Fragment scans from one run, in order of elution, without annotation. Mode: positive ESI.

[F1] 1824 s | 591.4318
MZ	INTENSITY [%]
589.4280	100
591.4293	19
411.3571	10
309.3158	8
310.3123	6
282.2825	5
265.1625	4
282.1737	3
121.0931	3
588.8652	3
109.0495	3
381.2126	2
421.3600	2
133.0792	2
254.1433	2
95.0784	2
309.1870	2
325.3119	2
275.2572	2
314.1623	2
557.4135	2

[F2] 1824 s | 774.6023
MZ	INTENSITY [%]
774.5939	100
307.2568	50
561.3455	27
503.3022	13
395.3601	11
562.3591	11
309.1930	7
324.0784	7
341.3589	7
569.4039	7
284.7562	6
506.8342	6
98.0585	6
336.2413	6
387.1977	6
591.3514	6
692.1946	6
119.0853	6
310.2293	6
95.0800	6
133.0875	6
481.3517	6

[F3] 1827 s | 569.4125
MZ	INTENSITY [%]
566.6221	100
567.6297	99
371.2299	59
133.0765	24
327.2187	19
566.8027	18
357.1726	17
298.3388	17
353.2135	16
494.3281	14
430.2692	14
283.1808	13
370.2302	13
527.8904	13
325.6946	13
536.4924	13
567.3948	11
566.4173	11
153.0898	11
268.2834	11
439.2638	10
458.2755	10

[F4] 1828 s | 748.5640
MZ	INTENSITY [%]
748.5562	100
539.3959	19
731.5197	15
746.5737	15
481.3392	13
335.2558	12
745.5931	10
613.4191	9
732.5369	8
355.2194	7
95.0847	7
313.2113	7
307.2618	7
323.1806	6
592.5019	6
261.2174	6
269.1815	6
746.8487	6
349.2589	5
597.4268	5
121.0566	5
540.3887	4

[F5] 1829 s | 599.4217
MZ	INTENSITY [%]
309.2817	100
311.1858	39
310.2831	34
585.4417	28
451.3381	27
335.2577	22
305.2457	22
325.1993	14
301.2632	14
581.4551	12
291.2198	10
393.2896	10
91.0498	9
267.1646	8
399.2706	7
293.1760	7
105.0671	6
121.0643	6
323.2104	6
586.4362	5
407.3257	5
283.1747	5

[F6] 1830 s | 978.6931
MZ	INTENSITY [%]
283.2613	100
978.6897	48
284.2591	32
409.3268	16
459.2101	10
489.3381	9
631.1244	9
425.3052	9
535.4536	9
565.4420	9
578.2438	8
187.0775	8
116.0798	8
277.1014	8
342.7783	8
110.0505	8
962.7362	8
325.2995	7
430.0863	7
522.3821	7
361.0265	7
423.2966	7

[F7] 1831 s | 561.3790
MZ	INTENSITY [%]
561.3752	100
291.2334	48
559.4171	31
292.2328	18
541.4089	15
542.4211	9
423.3051	9
558.5484	8
119.0452	8
439.2933	8
107.0476	8
307.2607	8
349.2758	7
440.2836	6
135.1025	6
350.2953	5
543.4515	5
121.0625	5
305.2505	5
261.2209	4
469.2879	4
105.0735	4

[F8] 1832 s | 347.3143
MZ	INTENSITY [%]
120.0763	100
109.0239	98
154.1096	96
111.1354	91
273.2392	87
316.1980	83
119.0910	79
331.2672	79
345.3991	77
103.0745	72
98.0901	70
305.2324	70
317.2772	66
105.0706	64
259.1483	62
99.0864	57
104.0089	43
344.6615	40
269.1919	36
100.9783	32
287.1699	26
343.7155	23

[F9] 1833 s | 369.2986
MZ	INTENSITY [%]
369.2964	100
321.2467	2
324.3256	1
119.0804	1
95.0825	1
335.2820	1
367.3577	1
261.2548	1
310.3193	1
141.1250	1
367.2615	1
99.0399	1
295.2352	1
322.2619	1
206.9842	1

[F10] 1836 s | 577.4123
MZ	INTENSITY [%]
309.2782	100
310.2849	34
283.2695	23
117.0917	19
291.2205	17
115.0741	16
349.2730	13
440.3141	11
407.3028	10
541.3734	10
311.2814	9
465.3494	9
271.2030	9
575.3828	8
175.1316	8
409.3192	8
405.2818	7
348.2241	6
307.1856	6
95.0785	6
289.2063	6
557.4009	6

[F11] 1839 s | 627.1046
MZ	INTENSITY [%]
411.3645	100
429.3689	84
415.2601	78
283.2595	50
624.5883	47
447.3781	41
412.3597	38
357.3412	37
393.3516	37
309.1939	35
367.2785	32
117.0864	31
313.3145	31
133.0906	30
358.3276	25
329.3247	25
625.3795	24
611.4573	23
624.3812	21
409.3419	20
311.3045	19
330.7400	19

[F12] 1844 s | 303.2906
MZ	INTENSITY [%]
107.0759	100
285.1699	48
268.2915	43
261.1445	37
101.0657	29
106.0755	28
259.1076	24
198.1527	23
212.2347	18
287.1715	17
108.0173	16

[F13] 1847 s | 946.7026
MZ	INTENSITY [%]
474.3066	100
418.2502	53
475.3177	46
362.1883	42
115.0713	31
306.1161	30
589.5794	24
931.6994	23
440.3608	22
751.6343	21
477.3263	20
929.6503	20
482.7015	18
363.1818	18
478.2376	18
285.0070	17
348.3207	16
285.2622	16
701.5427	16
438.4892	16
357.7837	15
639.3699	15

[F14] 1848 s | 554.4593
MZ	INTENSITY [%]
537.4353	100
283.2627	79
552.6051	76
372.2948	55
538.4308	49
301.2717	49
539.4107	45
403.3392	36
371.2487	34
89.0558	33
101.0669	33
551.6439	32
345.2942	32
284.2608	32
309.2773	29
133.0831	26
355.2276	25
421.3427	21
541.4083	20
409.3190	19
373.2783	19
297.1965	18

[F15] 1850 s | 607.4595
MZ	INTENSITY [%]
283.2606	100
307.2647	92
284.2649	26
589.4329	24
117.0861	19
308.2686	14
311.2864	14
291.2155	12
309.2729	9
349.2615	9
465.3566	9
590.4352	7
355.0774	6
299.0554	6
327.2121	5
408.2924	5
591.4200	5
407.2956	4
605.4516	4
447.3069	4
292.2307	4
523.3842	4

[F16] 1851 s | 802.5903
MZ	INTENSITY [%]
283.2611	100
802.5815	46
284.2633	40
786.5645	12
785.5549	4
307.7395	3
785.8889	3
271.2057	3
285.2588	3
419.2647	3
284.0358	2
399.2731	2
768.5820	2
448.8129	2
591.3455	2
133.0975	2
307.2684	2
308.2487	2
416.3488	2
421.2958	2
742.5515	2
787.5562	2

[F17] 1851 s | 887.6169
MZ	INTENSITY [%]
283.2619	100
307.2649	88
709.6702	81
467.3444	52
318.2046	48
406.3232	45
312.2889	44
712.3846	42
855.6148	42
270.1625	41
91.0548	40
402.3179	39
401.4474	39
872.5386	38
429.3005	37
441.3148	37
593.5972	37
625.5263	37
126.0880	36
419.1748	36
455.3735	36
354.1815	34

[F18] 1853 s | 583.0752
MZ	INTENSITY [%]
371.2290	100
313.3111	78
133.0830	75
357.3249	72
309.2004	55
282.2777	36
567.4456	34
327.2089	34
503.3040	32
397.2444	32
265.1759	31
485.2905	27
568.3778	26
314.3070	24
353.2237	23
283.1803	23
117.0921	22
264.2642	22
376.1885	21
580.3428	20
563.4429	20
110.0627	20

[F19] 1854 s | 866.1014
MZ	INTENSITY [%]
307.2823	100
309.2197	97
409.3347	91
708.6230	81
117.0843	74
276.1855	74
386.8188	74
318.1708	71
293.1724	70
357.1406	70
362.7745	70
129.0895	65
760.4872	64
355.0542	62
543.1841	61
639.3848	61
342.1818	59
501.3532	59
329.2858	58
332.1649	58
472.3210	58
711.3977	58

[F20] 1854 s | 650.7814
MZ	INTENSITY [%]
509.4469	100
283.2628	79
309.2756	58
308.2621	27
349.1919	26
133.0951	24
307.2667	23
648.4781	22
295.6880	18
361.2073	18
637.4938	17
338.0802	16
463.2941	16
297.2762	16
635.3937	16
333.2772	16
266.1588	15
510.4806	15
311.2870	14
335.1826	14
462.3020	14
293.2631	14

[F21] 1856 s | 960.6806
MZ	INTENSITY [%]
309.2763	100
310.2891	45
960.6893	31
944.6629	23
311.2769	19
792.1910	14
269.1599	14
404.3821	13
354.3088	13
130.0405	12
590.6608	12
299.1657	12
369.1731	12
307.2573	12
95.0847	11
577.3368	11
126.0424	11
316.1102	11
289.2403	11
520.1957	11
471.0359	10
715.4958	10

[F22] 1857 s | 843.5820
MZ	INTENSITY [%]
307.2727	100
835.0730	98
283.2631	96
413.2715	74
309.1771	69
333.1827	62
371.1768	61
465.3707	58
598.3954	58
661.4948	58
310.2012	57
400.2196	57
279.1974	55
456.3489	55
634.3456	54
708.5603	54
297.2833	53
325.2678	52
420.9844	52
613.9196	51
451.3650	49
546.8266	49

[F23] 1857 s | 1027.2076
MZ	INTENSITY [%]
307.2619	100
308.2653	28
1027.2197	14
109.0977	13
782.5571	6
113.0595	6
131.0709	6
117.0827	6
133.0912	5
309.2751	5
99.0362	5
325.2742	5
351.2863	5
271.2376	4
310.2852	4
121.1016	4
551.5156	4
866.1211	4
371.2185	4
105.0681	4
560.8842	3
137.1304	3

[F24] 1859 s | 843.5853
MZ	INTENSITY [%]
133.0839	100
357.3281	88
317.6990	77
835.0687	71
836.0824	70
117.0917	62
313.3074	60
283.1764	55
283.2548	50
309.2259	48
836.5686	46
386.2994	44
307.2553	40
353.2196	37
320.7867	36
612.4989	35
119.0806	33
282.1693	33
314.3089	33
657.4161	32
316.1561	31
264.1659	29

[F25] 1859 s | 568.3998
MZ	INTENSITY [%]
566.6243	100
133.0843	18
313.3094	13
357.3410	11
309.1952	9
298.3561	8
397.2588	7
565.6111	7
265.1656	6
371.2289	5
327.2020	5
314.3163	5
529.3149	4
177.1098	4
299.3470	4
109.1064	3
113.0611	3
502.3014	3
353.2046	3
283.2537	3
89.0535	3
354.2165	3

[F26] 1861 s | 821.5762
MZ	INTENSITY [%]
133.0830	100
813.5579	80
313.3042	72
117.1013	59
309.1873	56
814.0658	50
814.5528	46
813.0441	45
364.2984	39
423.3155	38
307.8843	37
816.0395	35
436.7670	35
298.7428	34
357.3420	34
95.0914	33
318.2002	33
593.6432	29
325.7297	29
362.7320	28
296.2648	28
700.9406	28

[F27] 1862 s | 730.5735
MZ	INTENSITY [%]
730.5678	100
307.2601	6
728.5431	4
328.7384	3
301.2753	3
341.3347	3
133.0844	3
269.1916	2
372.7870	2
589.5217	2
135.1195	2
322.2431	2
316.1233	2
109.0981	2
323.2398	2
309.2023	2
310.2045	2
347.2842	2
583.4430	2
608.3682	2
115.0689	2
311.3065	2

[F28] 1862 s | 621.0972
MZ	INTENSITY [%]
619.4755	100
339.3370	99
309.2826	94
269.2527	85
353.2171	72
380.3336	71
109.1031	70
265.1552	55
485.2879	54
441.2691	51
421.2357	49
455.3412	47
295.3018	46
307.2870	46
383.3490	45
133.0930	44
432.2668	43
283.2531	41
618.6243	41
606.4551	39
604.3780	39
97.0978	37

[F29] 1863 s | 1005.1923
MZ	INTENSITY [%]
307.2611	100
308.2606	44
133.0777	14
97.0609	12
270.0422	9
760.5816	9
1005.1917	6
302.1128	6
311.2882	6
753.8997	6
109.1069	5
107.0748	5
722.4772	5
352.2880	5
522.5813	5
303.2600	5
309.2700	5
333.2805	5
648.6523	5
290.3238	5
521.4067	5
699.4783	5

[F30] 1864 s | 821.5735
MZ	INTENSITY [%]
821.5642	100
133.0882	48
813.5663	42
814.0576	33
313.3022	25
342.2776	18
117.0892	17
813.0425	17
358.3315	16
815.0381	15
363.7892	14
341.7787	13
357.3437	12
317.7021	12
344.2519	12
111.1167	11
408.3159	11
307.2596	10
701.4257	10
615.4151	9
371.2315	9
131.0693	9

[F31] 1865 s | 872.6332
MZ	INTENSITY [%]
310.2845	100
309.2789	60
311.2900	20
427.3016	16
858.6217	15
312.1413	14
393.2146	14
662.5471	14
345.1380	14
832.4721	14
857.5963	14
283.1660	13
663.4194	13
664.5335	13
307.2582	13
316.1191	12
730.3733	12
279.6896	11
483.3205	11
575.4442	11
325.2324	11
421.8157	11

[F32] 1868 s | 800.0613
MZ	INTENSITY [%]
800.0506	100
791.5647	36
357.3347	33
341.7783	23
408.3140	23
313.3010	17
333.1851	16
309.1911	16
363.7836	15
792.0313	13
295.6950	12
792.5178	12
133.0949	12
791.0501	12
793.0170	12
296.2048	11
342.2719	11
592.3656	11
679.4433	10
89.0561	10
398.2393	10
342.7685	10

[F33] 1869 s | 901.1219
MZ	INTENSITY [%]
265.9908	100
886.4819	88
103.0312	69
325.2342	69
696.6912	69
326.3353	64
889.6091	63
111.1117	60
383.3445	60
535.3638	60
379.1665	59
520.9130	57
307.2562	56
355.7696	56
494.3470	55
764.3913	55
347.1727	53
519.3117	53
791.5112	53
464.4149	51
738.5551	51
799.4807	51

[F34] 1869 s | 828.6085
MZ	INTENSITY [%]
309.2786	100
828.6071	60
310.2822	49
811.5851	13
812.5870	10
311.2832	6
813.5814	5
133.0797	5
439.1215	5
619.3950	4
121.1049	4
409.3195	4
516.3128	4
457.3270	4
543.3178	4
793.5670	3
262.1402	3
303.1962	3
273.2524	3
505.8106	3
323.2368	3
357.1356	3

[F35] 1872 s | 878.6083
MZ	INTENSITY [%]
95.0794	100
117.0906	96
472.2836	66
308.2615	60
421.2392	57
501.3634	51
340.2800	50
350.1749	49
355.1502	48
311.1839	47
357.3468	47
718.4796	47
281.2578	46
759.6768	46
133.0800	44
436.3066	43
429.3404	42
464.2469	42
512.4164	42
678.4281	42
268.1012	41
393.1937	40

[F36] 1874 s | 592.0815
MZ	INTENSITY [%]
353.2137	100
339.3265	78
265.1692	66
589.4270	60
133.0859	52
308.3014	50
327.1952	50
383.3489	47
111.1185	46
590.4449	39
589.5442	39
573.3984	38
371.2190	36
508.2933	33
397.3046	30
399.2553	29
270.8289	28
309.1842	28
415.2459	27
310.3147	27
93.0640	26
283.2071	26

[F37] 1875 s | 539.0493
MZ	INTENSITY [%]
536.6097	100
283.2631	26
327.2051	22
522.5113	13
284.2637	13
298.3490	10
426.1091	10
309.1880	9
536.2814	8
133.0852	8
493.4395	6
459.2728	6
523.5200	6
393.2097	6
123.1236	6
329.3008	5
95.0774	5
105.0480	5
120.0829	5
487.3947	5
523.4302	5
283.1606	5

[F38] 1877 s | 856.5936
MZ	INTENSITY [%]
133.0795	100
393.2184	78
698.6304	72
856.5999	71
423.2954	69
555.3621	65
109.0984	64
353.2222	51
384.3286	50
696.6667	50
328.1943	50
427.3083	50
424.3033	49
517.3352	48
848.5862	48
296.3023	47
839.7646	46
349.1683	46
451.8236	46
472.4074	46
514.3394	45
587.3764	45

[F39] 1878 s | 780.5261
MZ	INTENSITY [%]
309.2780	100
780.5376	50
767.5472	25
314.7405	18
300.2239	15
377.2098	11
479.3578	11
747.4263	10
358.7613	10
270.7122	9
289.1735	9
308.2213	9
344.2573	8
107.0805	8
117.0902	8
307.2679	8
125.1262	8
329.7387	8
425.3145	7
703.4018	7
771.4942	7
764.4899	7

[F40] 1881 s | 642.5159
MZ	INTENSITY [%]
642.5164	100
301.2755	6
495.3920	2
309.1917	2
302.2838	2
625.4835	1
117.0890	1
477.3777	1
535.4098	1
560.3705	1
415.2603	1
281.1887	1
389.3178	1
345.2965	1
626.4815	1
640.4768	1
111.1079	1
328.2187	1
624.5579	1
292.7159	1
311.2085	1
639.5093	1

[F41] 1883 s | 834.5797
MZ	INTENSITY [%]
834.5748	100
826.5806	63
133.0826	48
827.0569	29
117.0954	25
463.2555	25
355.2811	22
377.3098	20
353.2003	20
827.5634	20
339.3279	19
383.3404	18
393.2004	18
755.5228	16
307.2644	16
826.0703	16
89.0523	16
441.2529	15
109.0998	15
445.3214	14
301.2080	13
420.8189	13

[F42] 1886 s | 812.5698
MZ	INTENSITY [%]
133.0846	100
804.5452	71
383.3452	62
339.3232	56
805.0575	39
355.2765	38
95.0826	33
804.0352	27
377.2956	25
806.0550	25
295.6960	24
437.2246	22
327.1979	22
529.3074	22
311.3134	21
745.4205	21
109.0959	21
795.5674	21
111.1112	21
113.0522	21
388.2575	20
734.0252	20

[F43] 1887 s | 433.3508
MZ	INTENSITY [%]
283.2677	100
295.2317	44
296.2251	31
95.0463	29
277.2201	26
284.2680	24
379.3131	24
366.3018	23
278.2147	21
375.2606	19
416.2466	18
105.0758	17
109.0956	17
431.4225	17
95.1010	16
309.2079	16
263.1351	16
300.1205	16
415.2881	15
106.0634	15
273.2822	15
107.0856	14

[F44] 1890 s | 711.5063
MZ	INTENSITY [%]
711.5015	100
702.9866	47
313.3102	29
133.0860	28
703.4936	27
357.3363	25
703.9949	16
117.0908	15
341.7745	15
590.8716	14
295.6876	13
353.2166	12
363.7884	11
265.1613	11
319.7595	11
309.1889	10
591.3698	10
274.1760	10
314.3089	9
705.4777	7
364.2937	7
342.2798	7

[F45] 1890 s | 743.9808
MZ	INTENSITY [%]
741.5643	100
743.9853	87
531.3315	73
309.2754	67
455.2758	56
310.2729	53
284.1414	53
740.5590	43
727.5651	41
353.2213	41
397.3771	37
357.3230	33
311.2858	32
724.5147	28
262.1211	27
567.2761	23
265.1667	22
397.2758	22
333.2091	21
323.1849	21
463.2483	21
500.3152	21

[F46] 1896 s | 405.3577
MZ	INTENSITY [%]
281.2480	100
283.2640	88
158.1140	65
149.0412	64
272.2028	62
301.2665	59
387.3407	59
255.2530	55
103.0756	54
299.2574	54
102.0508	51
129.0172	51
296.2370	51
304.1511	50
387.0883	50
371.3445	49
109.1189	47
273.1793	46
367.3203	46
403.3132	46
309.2392	45
351.3414	45

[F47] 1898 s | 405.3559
MZ	INTENSITY [%]
403.3280	100
347.3217	99
284.2632	87
365.3683	76
111.0112	65
281.2478	65
264.2378	62
388.3470	56
345.4153	53
270.0298	51
283.2629	51
330.3277	49
389.3727	49
103.0739	47
132.1601	47
319.2664	47
329.2883	47
91.0346	44
371.3507	44
373.1815	44
299.2589	43
341.2498	40

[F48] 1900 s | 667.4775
MZ	INTENSITY [%]
133.0865	100
667.4772	70
313.3097	68
658.9656	64
357.3367	54
311.2886	45
117.0902	43
659.4714	37
283.2579	33
265.1653	32
341.7766	26
353.2146	24
295.6879	21
309.1892	20
397.2404	20
358.3412	19
547.3422	18
546.8489	18
111.1162	17
659.9694	16
317.7000	16
319.7599	16

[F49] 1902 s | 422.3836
MZ	INTENSITY [%]
405.3563	100
271.2627	54
329.3055	31
285.2727	19
406.3645	15
111.1192	14
272.2602	12
103.0733	12
404.3057	12
133.0880	11
347.3173	11
387.3325	9
407.3412	8
388.3515	6
330.3044	5
420.2901	5
171.1310	5
286.0268	5
242.2502	4
408.3466	4
130.1716	4
98.0983	4

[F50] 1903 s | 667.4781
MZ	INTENSITY [%]
133.0852	100
667.4785	72
313.3088	56
658.9655	53
357.3346	47
117.0903	44
659.4667	39
309.1894	26
265.1663	23
353.2176	23
341.7762	22
546.8374	19
363.7861	16
397.2435	15
659.9612	13
342.2786	13
547.3331	13
314.3190	12
319.7662	11
131.0697	10
385.8058	10
441.2660	10

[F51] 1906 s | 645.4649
MZ	INTENSITY [%]
133.0849	100
313.3096	88
357.3359	74
636.9502	57
645.4694	45
265.1676	38
117.0900	34
637.4493	34
309.1906	33
524.8292	32
353.2146	27
397.2457	26
341.7762	21
314.3112	21
342.2708	21
358.3382	21
637.9473	21
635.3877	19
441.2667	19
516.3163	16
363.7938	16
289.2367	15

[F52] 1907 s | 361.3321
MZ	INTENSITY [%]
315.2913	100
347.3146	56
89.0551	48
111.1141	22
131.1048	22
147.1046	20
343.1287	17
120.0744	14
319.1137	14
343.2273	14
156.1367	14
107.0759	13
343.3686	13
130.0338	13
277.9088	12
277.1775	11
315.6624	10
268.2763	9
300.2321	9
359.2684	9
257.7229	9
327.2727	8

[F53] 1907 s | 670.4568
MZ	INTENSITY [%]
133.0839	100
667.9723	68
668.6071	55
357.3368	55
313.3093	52
353.2187	46
659.4645	36
314.3121	35
309.1903	27
283.2570	24
661.4468	23
397.2463	22
342.2751	22
117.0915	21
459.2762	20
358.3385	20
658.9594	19
441.2771	19
333.1850	18
311.2883	17
660.4661	17
547.3540	16

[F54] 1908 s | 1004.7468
MZ	INTENSITY [%]
1004.7422	100
115.0712	5
987.7146	3
307.2733	2
988.7038	2
389.2868	2
375.3212	1
332.2451	1
993.7835	1
999.7783	1
98.0857	1
291.2169	1
407.3013	1
574.4065	1
117.0855	1
158.1228	1
133.0785	1
116.0760	1
670.4474	1
118.0910	1
135.1072	1
97.0611	1

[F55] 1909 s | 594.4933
MZ	INTENSITY [%]
145.1238	100
579.4756	16
289.2469	16
578.4703	11
133.0862	9
517.3151	7
577.4589	7
371.2305	7
146.1259	7
361.3057	6
524.3918	6
581.4707	6
284.1687	6
309.1696	6
283.1733	5
491.3814	5
265.1547	5
363.3339	5
480.3168	4
254.1361	4
321.2566	4
591.4673	4

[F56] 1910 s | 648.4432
MZ	INTENSITY [%]
133.0857	100
313.3092	37
117.0909	27
357.3370	25
637.4439	25
645.9668	19
314.3170	14
648.4503	13
265.1647	12
645.4664	12
353.2190	11
636.9578	11
177.1137	11
397.2454	11
309.1926	11
283.1792	10
358.3418	10
646.4675	9
111.1138	9
341.7726	9
134.0888	9
333.1894	9

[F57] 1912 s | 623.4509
MZ	INTENSITY [%]
133.0857	100
313.3094	90
357.3362	56
117.0901	40
309.1906	34
353.2202	31
265.1647	27
615.4420	22
397.2422	21
614.9379	18
623.4496	18
441.2714	17
358.3363	17
341.7752	16
494.2923	16
314.3137	16
327.2010	14
591.3538	14
177.1161	14
485.2941	13
502.8119	13
371.2261	13

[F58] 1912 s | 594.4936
MZ	INTENSITY [%]
145.1221	100
289.2361	30
146.1244	20
577.4700	7
361.3060	6
327.1970	5
592.6735	4
321.2506	4
576.4710	4
579.4659	3
592.4090	3
506.5657	3
302.7643	3
578.5768	3
575.4579	3
311.3061	3
133.0776	3
375.2652	3
367.2344	2
531.3113	2
580.4828	2
399.3035	2

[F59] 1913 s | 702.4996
MZ	INTENSITY [%]
702.4992	100
693.9861	63
133.0866	56
694.4871	51
339.3263	28
383.3494	25
117.0887	21
694.9924	20
568.8506	20
111.1162	20
309.1894	19
569.3511	17
354.7859	17
696.4534	16
295.6887	16
353.2160	14
109.0997	14
700.5474	13
95.0821	13
265.1632	12
97.0982	12
397.2491	12

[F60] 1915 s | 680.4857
MZ	INTENSITY [%]
680.4828	100
133.0856	63
671.9803	50
672.4753	49
339.3246	40
383.3475	39
295.6904	35
265.1628	29
309.1910	27
353.2233	25
111.1157	24
97.0966	23
117.0916	23
672.9767	20
546.8309	20
317.7049	17
647.4945	17
295.2954	16
371.2327	16
547.3455	16
354.7861	15
95.0827	14

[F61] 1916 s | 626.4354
MZ	INTENSITY [%]
133.0855	100
313.3112	37
117.0911	22
357.3378	20
353.2157	19
615.4388	17
309.1914	15
371.1013	15
265.1657	14
358.3383	13
314.3177	13
377.2185	12
397.2458	11
355.0676	8
177.1137	8
283.1745	7
614.9437	7
623.9602	7
503.3141	7
131.0722	6
327.2065	6
97.0973	6

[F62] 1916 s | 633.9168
MZ	INTENSITY [%]
117.0896	100
349.2580	99
291.2189	78
407.3029	63
309.2676	54
631.4473	44
284.1471	33
313.3100	26
397.2336	26
374.0960	25
357.0733	24
465.3462	23
523.3687	22
357.3273	21
367.2564	20
374.2512	20
262.1531	20
619.5382	19
598.4582	18
574.6699	17
359.2032	17
320.2211	16

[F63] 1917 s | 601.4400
MZ	INTENSITY [%]
133.0852	100
313.3099	57
357.3357	47
309.1890	45
353.2172	32
117.0915	31
265.1604	28
397.2464	27
472.2912	23
314.3114	16
591.3636	14
283.1771	13
592.9236	12
358.3457	12
441.2788	11
97.0986	11
311.2361	11
269.2824	11
177.1183	10
481.2994	10
485.3017	10
547.3326	10

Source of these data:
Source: Bacillus tequilensis
Mass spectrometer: micrOTOF-Q II
Study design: Marine bacteria isolated from Brazilian waters were grown in A1 liquid medium and extracted with ethyl acetate. The design compares different isolates against a medium-only control.
Preparation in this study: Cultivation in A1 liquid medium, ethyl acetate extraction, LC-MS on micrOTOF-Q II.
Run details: method: micrOTOF-Q II; strain: BRB-191; medium: A1 liquid medium; material: bacterial culture extract; extract: ethyl acetate
Study: Marine Bacteria from Sao / Brazil
